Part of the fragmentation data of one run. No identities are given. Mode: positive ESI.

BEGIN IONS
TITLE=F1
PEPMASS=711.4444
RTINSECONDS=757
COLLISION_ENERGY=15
702.269 999
702.454 591
697.572 520
672.681 497
501.315 491
563.533 491
708.718 479
694.642 455
692.706 449
443.012 443
END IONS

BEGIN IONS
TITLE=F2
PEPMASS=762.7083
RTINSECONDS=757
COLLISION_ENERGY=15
649.129 999
755.026 960
533.994 802
485.797 697
519.337 665
409.839 637
630.492 579
733.838 559
744.732 533
706.943 513
END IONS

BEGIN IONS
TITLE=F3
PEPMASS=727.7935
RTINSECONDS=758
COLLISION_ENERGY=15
483.511 999
453.293 736
663.741 670
695.532 658
722.389 610
640.054 526
676.431 497
679.423 490
620.958 455
718.610 455
END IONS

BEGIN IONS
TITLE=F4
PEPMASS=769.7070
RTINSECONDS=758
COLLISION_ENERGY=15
755.205 999
757.794 916
89.061 733
588.497 627
769.698 609
624.210 508
479.287 502
542.339 479
676.624 479
93.954 461
END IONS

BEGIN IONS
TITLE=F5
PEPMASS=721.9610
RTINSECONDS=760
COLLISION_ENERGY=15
704.060 999
702.675 864
715.643 852
686.976 653
718.428 611
699.999 455
719.337 451
617.736 447
529.308 426
692.289 421
END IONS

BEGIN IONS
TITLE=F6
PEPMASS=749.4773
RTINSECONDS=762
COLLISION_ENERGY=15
747.962 999
678.624 812
749.468 723
442.269 630
735.956 619
562.342 590
662.053 528
420.737 517
600.338 484
550.748 477
END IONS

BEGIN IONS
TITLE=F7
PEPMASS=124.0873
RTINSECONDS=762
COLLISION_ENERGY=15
100.953 999
124.089 853
106.067 714
83.062 599
END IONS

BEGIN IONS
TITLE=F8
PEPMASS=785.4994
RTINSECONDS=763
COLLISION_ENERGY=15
773.295 999
654.903 956
785.511 908
458.527 828
606.354 717
467.773 675
740.656 632
89.060 615
678.409 606
475.334 598
END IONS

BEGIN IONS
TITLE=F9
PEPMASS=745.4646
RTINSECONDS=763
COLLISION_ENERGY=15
591.969 999
428.929 973
664.761 934
562.862 921
345.213 856
394.986 843
641.720 843
171.121 830
694.940 830
408.915 818
END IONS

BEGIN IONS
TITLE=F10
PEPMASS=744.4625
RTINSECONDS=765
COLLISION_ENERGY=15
662.166 999
636.926 899
735.636 799
705.679 746
590.962 688
728.155 652
546.326 640
733.067 640
644.391 587
622.013 576
END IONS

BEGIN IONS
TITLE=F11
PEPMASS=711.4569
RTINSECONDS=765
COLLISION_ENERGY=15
690.153 999
623.893 829
690.563 725
655.664 710
694.818 659
693.770 585
175.203 533
463.693 496
568.352 473
643.955 459
END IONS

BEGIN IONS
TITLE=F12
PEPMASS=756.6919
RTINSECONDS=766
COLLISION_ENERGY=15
748.473 999
725.868 778
737.312 740
743.461 689
572.549 645
446.264 588
644.158 557
612.203 512
561.856 500
564.338 500
END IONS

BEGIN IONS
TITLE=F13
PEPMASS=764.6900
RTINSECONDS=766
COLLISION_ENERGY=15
725.233 999
686.886 992
486.535 881
746.964 860
749.706 652
504.307 611
516.793 555
740.799 520
746.246 513
707.230 506
END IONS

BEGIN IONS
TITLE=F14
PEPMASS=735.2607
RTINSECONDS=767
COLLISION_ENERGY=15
642.972 999
689.813 631
714.793 621
677.756 537
722.838 537
520.005 522
687.424 507
708.847 487
585.847 408
683.895 403
END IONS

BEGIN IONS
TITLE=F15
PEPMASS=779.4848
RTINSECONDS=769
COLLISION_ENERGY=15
701.180 999
184.074 957
604.377 904
758.467 883
738.218 802
610.386 754
500.802 747
768.223 673
591.403 578
779.486 544
END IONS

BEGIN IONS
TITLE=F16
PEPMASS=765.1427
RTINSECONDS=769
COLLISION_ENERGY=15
765.144 999
655.824 414
733.878 388
760.177 346
675.410 315
663.602 304
620.054 300
661.151 300
158.091 262
223.932 254
END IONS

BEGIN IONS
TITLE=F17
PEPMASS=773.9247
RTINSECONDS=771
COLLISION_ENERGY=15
760.724 999
489.967 723
573.019 637
539.495 626
609.467 505
758.480 500
656.077 482
692.908 482
89.059 459
770.964 442
END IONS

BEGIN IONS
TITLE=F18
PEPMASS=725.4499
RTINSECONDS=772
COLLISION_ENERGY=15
636.399 999
640.630 999
449.774 903
656.719 631
666.500 599
363.227 551
644.888 519
378.731 512
652.889 480
656.915 471
END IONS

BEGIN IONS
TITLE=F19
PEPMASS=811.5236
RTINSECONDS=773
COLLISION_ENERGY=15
776.492 999
800.373 781
792.598 770
804.986 623
566.358 540
490.057 529
784.347 505
536.831 488
705.786 470
802.143 470
END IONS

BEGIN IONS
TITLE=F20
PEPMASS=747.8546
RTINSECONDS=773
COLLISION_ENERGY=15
649.028 999
735.059 894
649.895 887
494.972 620
596.359 608
582.116 503
503.313 490
702.758 478
253.154 459
282.193 428
END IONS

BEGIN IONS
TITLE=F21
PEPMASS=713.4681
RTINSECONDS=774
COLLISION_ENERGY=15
704.561 999
710.739 955
709.544 847
656.733 651
588.558 639
592.370 613
602.541 588
577.527 569
648.626 569
711.632 538
END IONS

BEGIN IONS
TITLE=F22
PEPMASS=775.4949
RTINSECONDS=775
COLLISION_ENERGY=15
598.374 999
761.701 887
602.385 850
643.806 850
645.723 794
558.365 663
766.473 644
546.938 635
617.385 625
647.658 616
END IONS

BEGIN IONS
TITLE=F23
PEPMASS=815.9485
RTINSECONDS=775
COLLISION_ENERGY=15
678.032 999
695.208 591
738.117 554
504.319 469
722.226 469
395.755 432
804.022 432
658.919 414
749.811 378
572.663 353
END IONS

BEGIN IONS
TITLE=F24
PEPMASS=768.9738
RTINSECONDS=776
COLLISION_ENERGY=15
736.202 999
708.556 952
751.145 952
649.997 881
681.906 857
725.862 786
603.091 755
715.148 755
766.941 747
710.970 739
END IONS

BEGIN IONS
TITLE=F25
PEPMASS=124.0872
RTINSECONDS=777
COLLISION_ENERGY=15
124.088 999
92.707 254
END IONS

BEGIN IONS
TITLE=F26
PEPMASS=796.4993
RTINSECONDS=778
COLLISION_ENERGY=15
723.765 999
661.750 899
511.812 679
589.089 509
622.183 509
703.351 490
787.168 452
690.047 427
73.030 408
728.812 408
END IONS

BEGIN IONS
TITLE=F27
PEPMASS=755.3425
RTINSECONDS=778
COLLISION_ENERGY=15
752.648 999
743.493 915
710.916 719
636.639 689
516.917 640
184.076 512
424.258 446
587.697 359
513.277 344
600.393 335
END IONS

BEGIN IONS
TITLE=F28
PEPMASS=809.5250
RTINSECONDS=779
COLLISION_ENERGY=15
779.477 999
759.266 982
803.645 932
762.268 831
697.435 730
529.327 713
802.506 713
809.525 655
716.197 638
184.074 579
END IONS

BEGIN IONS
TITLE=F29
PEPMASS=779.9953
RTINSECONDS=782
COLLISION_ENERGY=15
546.850 999
184.073 766
733.264 724
752.071 633
461.446 624
644.585 607
116.048 600
668.929 600
403.391 583
635.897 566
END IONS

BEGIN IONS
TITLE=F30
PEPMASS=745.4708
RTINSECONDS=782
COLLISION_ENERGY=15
726.845 999
551.324 881
721.297 795
732.942 661
463.308 637
699.994 637
659.414 598
623.367 543
626.054 543
704.218 543
END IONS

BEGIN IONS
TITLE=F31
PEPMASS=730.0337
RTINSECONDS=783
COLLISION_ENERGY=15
446.282 999
682.026 866
599.760 814
702.784 762
723.842 607
475.288 533
685.435 525
147.106 518
401.746 503
588.260 488
END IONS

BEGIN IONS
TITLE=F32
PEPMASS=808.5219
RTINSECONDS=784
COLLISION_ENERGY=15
184.075 999
628.873 641
508.803 355
709.249 341
614.360 317
710.586 283
532.832 276
700.672 266
797.835 252
776.653 228
END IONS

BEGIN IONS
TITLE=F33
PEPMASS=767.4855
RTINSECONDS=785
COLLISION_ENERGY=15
507.473 999
464.016 960
681.250 935
515.807 596
666.852 583
756.749 583
752.474 563
537.085 557
573.361 519
529.823 506
END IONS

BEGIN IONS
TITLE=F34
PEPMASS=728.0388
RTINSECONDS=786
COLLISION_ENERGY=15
635.408 999
721.193 876
534.614 860
349.729 852
578.432 794
665.651 794
542.006 753
381.238 745
547.733 729
688.837 720
END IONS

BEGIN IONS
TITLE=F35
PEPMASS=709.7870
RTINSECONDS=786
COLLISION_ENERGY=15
701.284 999
523.319 947
704.442 896
467.046 758
651.377 706
666.425 698
584.528 655
402.238 637
501.303 637
597.972 620
END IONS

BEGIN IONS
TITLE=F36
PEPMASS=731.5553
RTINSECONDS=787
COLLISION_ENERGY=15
730.014 999
694.238 916
519.320 819
660.310 652
696.928 583
589.569 569
635.891 555
693.838 555
363.210 534
456.437 534
END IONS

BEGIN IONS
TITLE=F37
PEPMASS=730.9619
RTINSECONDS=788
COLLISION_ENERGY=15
714.682 999
730.955 721
721.146 674
621.143 468
710.296 415
703.095 411
716.877 397
681.423 367
629.738 344
724.249 326
END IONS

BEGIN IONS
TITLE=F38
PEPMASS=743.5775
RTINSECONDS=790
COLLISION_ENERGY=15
465.280 999
704.442 796
678.364 610
705.786 546
701.353 505
733.724 476
738.440 459
485.970 441
680.916 436
512.527 424
END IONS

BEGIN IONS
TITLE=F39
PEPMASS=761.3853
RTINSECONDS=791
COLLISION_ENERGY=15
759.827 999
697.417 530
589.928 520
559.378 469
323.693 446
754.805 394
745.219 342
740.958 333
438.257 328
596.777 324
END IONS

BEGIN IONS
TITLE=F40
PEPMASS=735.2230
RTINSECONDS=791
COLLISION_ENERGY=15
612.031 999
435.755 969
208.239 742
649.650 666
676.648 666
711.449 621
477.947 613
664.924 605
577.354 575
721.255 560
END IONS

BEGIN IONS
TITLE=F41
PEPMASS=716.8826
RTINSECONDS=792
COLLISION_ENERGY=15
656.441 999
436.263 808
705.645 765
665.264 723
570.222 680
708.623 666
431.755 645
632.647 609
592.320 524
540.518 496
END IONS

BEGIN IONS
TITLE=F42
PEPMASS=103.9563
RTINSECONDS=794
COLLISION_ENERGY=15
86.649 999
94.915 938
70.856 836
50.447 490
71.797 425
70.762 401
70.346 387
83.301 387
54.350 367
END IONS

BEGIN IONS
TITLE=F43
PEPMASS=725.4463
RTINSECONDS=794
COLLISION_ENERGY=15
698.942 999
712.728 808
710.074 786
718.316 749
694.754 733
704.581 728
673.977 670
489.322 666
720.066 606
716.452 600
END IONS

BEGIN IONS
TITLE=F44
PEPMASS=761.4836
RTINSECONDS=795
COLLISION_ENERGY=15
740.680 999
721.983 808
750.298 732
752.272 693
749.713 684
744.107 655
482.582 641
749.846 607
750.902 593
723.585 574
END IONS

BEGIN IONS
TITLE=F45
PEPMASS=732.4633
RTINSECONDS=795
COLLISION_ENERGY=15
719.226 999
688.707 976
709.436 941
726.024 916
507.964 893
670.887 841
717.108 758
718.785 752
724.126 723
704.877 682
END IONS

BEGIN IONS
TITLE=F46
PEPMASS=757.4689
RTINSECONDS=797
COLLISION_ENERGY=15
702.193 999
734.461 974
735.143 700
737.366 644
747.955 597
742.316 579
747.192 556
740.360 526
744.519 526
745.126 520
END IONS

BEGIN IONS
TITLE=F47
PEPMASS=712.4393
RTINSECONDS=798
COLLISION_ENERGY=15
708.449 999
704.535 959
696.298 943
702.941 919
703.312 903
694.551 782
704.573 767
669.649 711
704.634 711
700.674 691
END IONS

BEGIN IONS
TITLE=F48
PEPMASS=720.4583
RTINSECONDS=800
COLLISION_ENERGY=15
720.466 999
707.113 730
713.240 553
712.663 492
713.034 465
711.539 407
705.652 404
706.730 395
708.059 395
712.948 392
END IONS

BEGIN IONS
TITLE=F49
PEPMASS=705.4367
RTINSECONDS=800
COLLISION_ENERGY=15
567.580 999
705.439 946
686.430 896
697.535 896
687.627 877
683.432 838
598.769 832
677.025 818
592.784 799
659.760 799
END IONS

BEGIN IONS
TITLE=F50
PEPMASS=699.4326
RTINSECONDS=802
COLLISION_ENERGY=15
699.442 999
691.969 478
122.924 358
691.813 356
571.014 349
691.612 344
576.973 325
699.429 276
685.635 265
688.543 261
END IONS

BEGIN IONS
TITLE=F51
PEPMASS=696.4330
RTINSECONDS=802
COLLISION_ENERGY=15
122.926 999
686.087 747
605.849 565
683.203 552
689.321 536
628.260 527
682.981 520
486.970 505
687.645 495
687.772 495
END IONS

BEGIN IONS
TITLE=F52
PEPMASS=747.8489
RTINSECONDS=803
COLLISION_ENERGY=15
122.926 999
726.970 861
728.646 803
741.946 736
733.449 677
738.464 654
680.254 640
722.998 626
258.898 590
744.732 551
END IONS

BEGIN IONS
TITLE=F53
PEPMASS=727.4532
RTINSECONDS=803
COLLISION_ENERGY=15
710.238 999
723.738 872
715.717 766
669.287 752
710.441 738
369.981 734
654.124 717
727.452 694
720.017 684
722.980 662
END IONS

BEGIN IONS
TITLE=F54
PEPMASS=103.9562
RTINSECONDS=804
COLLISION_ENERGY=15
53.068 999
63.153 814
101.666 703
80.063 694
END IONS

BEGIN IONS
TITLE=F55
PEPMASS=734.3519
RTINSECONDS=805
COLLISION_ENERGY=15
242.925 999
122.925 856
729.361 783
721.802 698
106.951 694
723.812 690
706.444 682
732.662 678
613.231 668
726.209 651
END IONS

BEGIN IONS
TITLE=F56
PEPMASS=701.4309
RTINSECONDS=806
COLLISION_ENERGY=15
701.429 999
226.951 833
90.977 734
158.965 559
184.073 397
177.112 282
689.146 255
698.704 251
674.613 250
687.281 247
END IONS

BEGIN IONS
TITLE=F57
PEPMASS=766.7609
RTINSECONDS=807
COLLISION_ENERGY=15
89.060 999
766.761 819
133.086 661
753.459 657
764.137 603
758.354 598
757.233 586
750.648 576
765.164 564
716.133 562
END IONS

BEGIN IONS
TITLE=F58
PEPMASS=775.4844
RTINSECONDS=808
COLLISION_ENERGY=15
775.492 999
89.061 934
688.655 657
723.609 581
133.086 540
764.260 520
709.389 497
680.393 474
563.574 471
725.443 470
END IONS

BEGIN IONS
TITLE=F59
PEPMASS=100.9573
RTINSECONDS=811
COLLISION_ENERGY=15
97.878 999
97.399 942
62.409 522
54.005 471
64.820 434
55.482 302
55.411 283
END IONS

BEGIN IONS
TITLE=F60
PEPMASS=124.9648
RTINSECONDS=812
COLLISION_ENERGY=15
84.962 999
84.958 854
102.087 656
END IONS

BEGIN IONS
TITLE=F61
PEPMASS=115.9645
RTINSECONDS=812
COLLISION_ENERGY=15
81.398 999
69.624 690
54.845 595
82.684 476
75.191 464
83.882 428
67.925 404
55.331 357
65.637 357
END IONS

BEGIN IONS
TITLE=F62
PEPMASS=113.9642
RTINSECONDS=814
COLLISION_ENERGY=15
69.064 999
74.934 745
76.934 652
54.058 590
66.978 411
101.913 409
75.992 393
53.900 373
75.046 191
72.939 166
END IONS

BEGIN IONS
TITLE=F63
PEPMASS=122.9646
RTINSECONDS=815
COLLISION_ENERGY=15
64.227 999
87.679 937
52.360 874
END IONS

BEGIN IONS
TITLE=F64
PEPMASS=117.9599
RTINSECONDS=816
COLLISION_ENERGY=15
58.459 999
81.850 888
85.803 777
END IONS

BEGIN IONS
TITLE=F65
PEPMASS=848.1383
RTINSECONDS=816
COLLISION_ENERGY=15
241.152 999
618.376 633
748.208 566
687.858 486
539.257 446
726.961 433
737.358 433
705.332 420
757.093 373
410.247 333
END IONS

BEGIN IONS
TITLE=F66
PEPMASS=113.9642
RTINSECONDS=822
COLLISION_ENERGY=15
81.106 999
52.069 366
88.973 366
101.138 363
105.869 275
79.920 211
END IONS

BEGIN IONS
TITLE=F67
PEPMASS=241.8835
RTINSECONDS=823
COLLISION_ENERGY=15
140.873 999
72.938 545
82.015 526
93.964 354
182.864 315
152.866 305
190.878 294
191.866 294
173.865 273
151.864 263
END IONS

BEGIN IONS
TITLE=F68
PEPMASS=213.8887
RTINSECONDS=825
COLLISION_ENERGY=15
90.902 999
96.962 871
133.928 743
144.084 737
173.867 589
134.004 563
76.946 538
121.953 538
184.088 487
139.865 461
END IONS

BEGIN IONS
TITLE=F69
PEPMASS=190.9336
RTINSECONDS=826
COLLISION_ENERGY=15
107.050 999
131.972 679
135.046 488
125.048 280
132.900 208
107.934 176
114.116 176
104.962 168
149.906 160
72.939 144
END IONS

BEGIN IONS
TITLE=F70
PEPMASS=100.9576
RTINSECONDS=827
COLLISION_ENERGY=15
83.200 999
53.749 840
END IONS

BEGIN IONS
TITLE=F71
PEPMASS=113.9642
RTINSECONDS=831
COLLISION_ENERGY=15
76.109 999
99.983 779
54.989 658
51.016 585
106.883 536
92.968 414
106.131 414
72.092 390
80.873 390
70.064 366
END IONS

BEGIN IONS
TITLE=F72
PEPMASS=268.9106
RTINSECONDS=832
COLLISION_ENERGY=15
187.950 999
113.964 642
128.872 547
179.857 511
171.909 440
173.876 440
203.828 428
179.892 380
206.821 380
150.913 376
END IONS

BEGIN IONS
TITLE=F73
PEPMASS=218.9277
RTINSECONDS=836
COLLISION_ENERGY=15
132.905 999
133.914 798
118.924 759
151.922 739
120.953 730
91.962 679
216.081 659
159.805 619
127.055 615
177.048 559
END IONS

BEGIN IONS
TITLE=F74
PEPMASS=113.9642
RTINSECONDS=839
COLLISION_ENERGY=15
84.986 999
81.906 932
56.926 899
60.019 799
82.904 733
76.991 566
78.065 566
99.973 566
100.023 533
55.049 500
END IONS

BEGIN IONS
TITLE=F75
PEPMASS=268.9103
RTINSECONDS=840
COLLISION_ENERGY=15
150.917 999
166.890 958
132.909 922
187.880 918
210.876 861
153.068 856
150.872 816
196.113 795
192.870 754
149.908 734
END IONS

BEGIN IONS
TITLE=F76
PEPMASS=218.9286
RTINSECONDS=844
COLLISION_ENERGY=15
188.143 999
144.872 300
179.005 159
204.073 153
163.924 153
203.088 141
134.911 135
150.916 135
172.916 135
131.915 123
END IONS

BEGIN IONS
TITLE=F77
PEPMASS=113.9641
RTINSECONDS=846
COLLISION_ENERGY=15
84.964 999
67.952 866
111.148 599
61.997 377
108.069 355
END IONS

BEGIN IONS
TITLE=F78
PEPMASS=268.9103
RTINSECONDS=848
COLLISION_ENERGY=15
146.931 999
192.867 415
139.865 211
155.861 204
265.802 158
155.899 146
210.874 138
167.918 131
158.893 115
167.935 111
END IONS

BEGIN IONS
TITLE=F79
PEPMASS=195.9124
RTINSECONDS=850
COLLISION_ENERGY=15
116.978 999
72.937 862
117.937 842
95.973 803
87.947 705
138.954 705
189.805 685
138.966 666
113.969 646
158.964 588
END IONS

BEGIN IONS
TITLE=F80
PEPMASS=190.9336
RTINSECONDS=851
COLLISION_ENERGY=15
150.914 999
132.902 376
126.974 307
107.050 299
168.926 228
149.151 205
END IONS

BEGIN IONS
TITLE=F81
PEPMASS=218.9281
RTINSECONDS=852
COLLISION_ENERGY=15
133.913 999
151.921 758
131.916 513
194.940 446
130.895 432
115.006 378
136.879 351
217.090 351
132.908 324
163.908 310
END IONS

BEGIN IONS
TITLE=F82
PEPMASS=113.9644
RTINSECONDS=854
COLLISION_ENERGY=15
112.131 999
105.086 447
73.925 433
65.925 266
110.892 250
85.027 233
END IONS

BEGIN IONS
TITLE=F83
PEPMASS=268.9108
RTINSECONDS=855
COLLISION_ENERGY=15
234.875 999
242.303 868
259.171 868
139.865 655
172.860 631
70.947 622
131.966 590
158.914 540
210.882 539
185.218 508
END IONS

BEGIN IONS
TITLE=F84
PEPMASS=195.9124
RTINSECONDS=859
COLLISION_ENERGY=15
113.963 999
120.954 683
117.938 619
138.090 480
121.898 455
73.942 443
129.121 430
167.073 417
171.981 417
175.905 417
END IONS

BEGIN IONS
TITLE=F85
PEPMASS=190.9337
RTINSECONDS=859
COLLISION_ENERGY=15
132.905 999
122.929 686
170.181 474
150.916 414
72.938 323
140.939 272
107.049 252
116.973 242
139.930 232
END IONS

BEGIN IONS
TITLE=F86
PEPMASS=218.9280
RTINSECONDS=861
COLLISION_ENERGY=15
143.073 999
205.106 816
132.908 714
142.066 569
148.904 506
193.912 490
128.166 473
140.960 473
134.919 472
133.915 457
END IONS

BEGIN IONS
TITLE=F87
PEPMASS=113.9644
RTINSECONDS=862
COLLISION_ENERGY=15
105.695 999
68.778 973
99.859 868
72.388 841
94.643 684
104.799 684
67.338 676
108.191 579
55.830 552
94.872 552
END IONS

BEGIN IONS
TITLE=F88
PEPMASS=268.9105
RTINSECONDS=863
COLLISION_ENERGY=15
223.883 999
177.872 986
128.872 924
150.916 837
210.880 787
212.874 603
166.933 557
214.918 524
139.864 510
235.847 487
END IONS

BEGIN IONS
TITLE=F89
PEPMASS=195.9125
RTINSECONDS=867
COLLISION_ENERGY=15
138.963 999
113.966 862
118.920 803
80.104 783
122.951 764
87.051 685
131.977 567
98.936 548
55.000 470
193.929 450
END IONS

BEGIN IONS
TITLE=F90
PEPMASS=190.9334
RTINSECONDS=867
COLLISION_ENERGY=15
132.905 999
135.170 387
111.870 378
168.923 351
145.102 334
139.055 299
104.958 165
137.954 148
END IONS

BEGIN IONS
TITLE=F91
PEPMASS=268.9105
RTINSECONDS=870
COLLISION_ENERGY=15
222.919 999
260.992 796
213.957 739
167.919 709
266.840 709
169.936 637
222.124 637
237.060 637
59.958 579
209.932 579
END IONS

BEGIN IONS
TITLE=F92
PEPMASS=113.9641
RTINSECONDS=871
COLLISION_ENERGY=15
50.018 999
END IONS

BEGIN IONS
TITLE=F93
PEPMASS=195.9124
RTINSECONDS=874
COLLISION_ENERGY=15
158.152 999
62.093 967
120.956 777
151.009 634
50.072 619
63.039 586
157.985 571
173.055 571
95.053 537
151.917 491
END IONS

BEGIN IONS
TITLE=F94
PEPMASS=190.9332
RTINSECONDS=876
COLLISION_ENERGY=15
132.906 999
150.918 502
142.976 385
170.919 349
132.035 337
152.849 313
119.863 277
107.046 265
150.913 256
168.920 252
END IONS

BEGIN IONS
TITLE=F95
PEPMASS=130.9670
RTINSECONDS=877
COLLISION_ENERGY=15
126.958 999
END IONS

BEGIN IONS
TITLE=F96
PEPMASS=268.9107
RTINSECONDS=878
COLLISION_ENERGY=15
178.894 999
187.900 720
212.880 623
168.925 523
167.921 476
162.878 430
78.924 418
157.892 383
228.888 383
182.934 354
END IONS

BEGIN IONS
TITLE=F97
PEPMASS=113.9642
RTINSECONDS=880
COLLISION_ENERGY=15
64.002 999
END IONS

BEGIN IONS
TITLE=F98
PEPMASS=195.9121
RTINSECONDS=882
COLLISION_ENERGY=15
155.835 999
114.942 588
119.138 477
120.955 466
113.077 400
156.041 333
127.899 266
165.073 266
129.105 244
72.938 233
END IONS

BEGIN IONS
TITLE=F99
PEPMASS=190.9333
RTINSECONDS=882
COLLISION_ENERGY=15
132.904 999
152.912 636
150.913 446
151.986 344
97.969 319
151.916 224
135.138 215
145.080 207
133.904 190
147.993 190
END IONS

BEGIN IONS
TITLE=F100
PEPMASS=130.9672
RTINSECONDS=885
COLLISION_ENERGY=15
113.965 999
111.968 730
END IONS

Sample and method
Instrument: Waters SYNAPT G2-S
